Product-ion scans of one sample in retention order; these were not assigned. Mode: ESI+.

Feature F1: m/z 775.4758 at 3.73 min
mz,intensity
142.084,5
154.122,4
166.082,14
180.179,4
222.108,4
223.115,4
256.087,4
278.136,4
306.129,5
334.202,4
339.683,4
366.259,3
387.803,4
388.208,11
389.250,4
390.162,4
390.224,100
391.229,23
392.240,91
393.242,20
395.733,4
406.256,85
407.257,19
408.266,10
453.263,3
465.262,5
542.290,3
773.552,4

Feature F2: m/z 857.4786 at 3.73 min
mz,intensity
137.057,3
166.083,4
212.050,3
260.102,3
295.110,3
295.167,5
306.130,4
366.269,3
383.276,3
406.257,100
407.258,24
408.265,6
468.239,4
473.193,5
474.242,44
475.245,13
476.255,7
476.306,4
477.293,4
478.269,8
494.219,3
559.106,3
607.354,4
625.346,8
789.522,4
790.537,4
797.354,4
854.477,3

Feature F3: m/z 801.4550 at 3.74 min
mz,intensity
166.081,3
219.110,3
222.110,4
233.100,2
275.122,3
320.147,16
321.149,2
387.250,3
402.238,3
403.241,3
404.240,3
406.257,100
406.320,2
407.260,29
408.263,5
409.161,2
416.211,2
418.220,14
419.225,7
420.232,15
421.241,4
422.243,22
423.246,3
570.270,2

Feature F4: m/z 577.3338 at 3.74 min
mz,intensity
121.050,66
167.143,31
194.058,33
201.173,34
205.109,32
207.097,41
210.042,57
222.105,34
228.114,36
276.256,34
320.122,35
330.126,32
336.260,31
342.211,32
350.272,45
358.129,31
366.264,46
381.253,42
388.246,34
390.244,34
403.759,64
406.259,100
407.258,60
408.255,31
416.232,41
500.278,32
559.365,43
574.662,32

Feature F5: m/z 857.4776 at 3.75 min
mz,intensity
222.110,2
294.100,2
403.250,2
406.257,100
407.259,31
408.258,6
428.240,6
429.247,2
474.242,64
475.247,18
476.252,4
477.248,2
477.290,3
478.243,2
478.290,5
479.276,2
623.354,2
789.516,3
790.520,2
855.484,2

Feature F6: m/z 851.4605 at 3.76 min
mz,intensity
166.082,15
238.072,19
256.086,54
274.094,15
284.080,11
294.100,35
295.105,13
312.111,28
320.147,17
406.255,100
409.165,23
422.220,26
423.226,19
447.174,26
448.179,13
449.194,31
450.200,16
464.218,13
465.207,13
466.211,13
466.274,12
468.228,56
471.293,13
473.242,12
474.235,31
621.341,75
622.342,33
623.338,11

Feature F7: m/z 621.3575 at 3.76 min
mz,intensity
142.088,48
144.100,49
164.068,46
166.091,59
178.067,46
186.165,43
212.105,49
240.086,41
294.189,48
306.146,59
312.183,43
333.198,41
366.262,53
376.208,51
388.245,46
400.190,52
403.220,41
406.254,100
407.255,80
408.282,43
431.193,48
432.212,48
463.275,51
497.269,54
515.268,44
618.348,54
619.331,46
619.370,60

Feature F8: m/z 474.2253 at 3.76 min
mz,intensity
96.050,4
117.070,5
121.049,5
147.110,4
147.139,6
166.084,15
167.083,5
172.136,4
174.028,4
185.080,4
207.134,4
243.141,5
260.089,4
279.243,4
291.160,4
303.035,4
339.107,4
354.246,4
375.128,4
396.711,5
403.236,5
404.204,4
406.255,100
407.259,27
408.250,8
414.265,4
428.242,4
453.733,5

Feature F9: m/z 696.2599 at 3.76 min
mz,intensity
80.936,15
216.079,14
239.104,14
254.041,14
275.192,14
313.207,29
315.225,88
316.226,19
318.181,15
321.141,21
348.250,13
366.274,29
367.259,23
372.236,16
395.262,19
398.242,15
399.115,17
406.256,100
407.259,39
502.286,16
503.803,14
507.812,13
512.238,16
540.213,30
642.307,13
650.267,16
653.353,14
678.269,28

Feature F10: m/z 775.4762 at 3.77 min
mz,intensity
164.069,2
166.082,9
222.110,5
250.105,2
275.171,2
388.208,3
389.212,3
390.225,100
391.225,34
392.239,30
393.245,8
403.249,3
406.255,58
407.260,19

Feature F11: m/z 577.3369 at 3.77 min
mz,intensity
144.099,68
163.157,35
175.148,34
185.196,34
194.078,31
196.126,33
210.090,33
222.114,40
256.087,32
259.140,34
267.101,32
274.094,33
309.228,40
334.242,32
347.289,34
348.662,34
353.220,31
365.192,41
387.748,41
403.249,100
403.741,36
404.239,38
406.257,56
407.248,55
413.238,32
430.204,34
490.341,39
563.304,32

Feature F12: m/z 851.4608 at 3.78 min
mz,intensity
238.076,10
256.085,21
274.096,11
294.100,32
302.092,8
312.106,11
320.146,22
405.245,9
406.256,100
407.260,17
409.166,17
422.221,28
423.222,8
447.181,25
449.197,28
464.216,10
464.259,9
465.226,10
466.234,11
466.278,20
467.280,11
468.226,51
469.228,19
474.244,30
493.224,10
621.341,84
622.339,27
623.346,10

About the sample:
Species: Cyanobacteria
Instrument: maXis
Preparation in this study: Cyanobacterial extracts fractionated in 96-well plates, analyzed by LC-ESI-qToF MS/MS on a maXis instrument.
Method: LC-ESI-qToF MS/MS, maXis
Dataset: Cyanobacteria
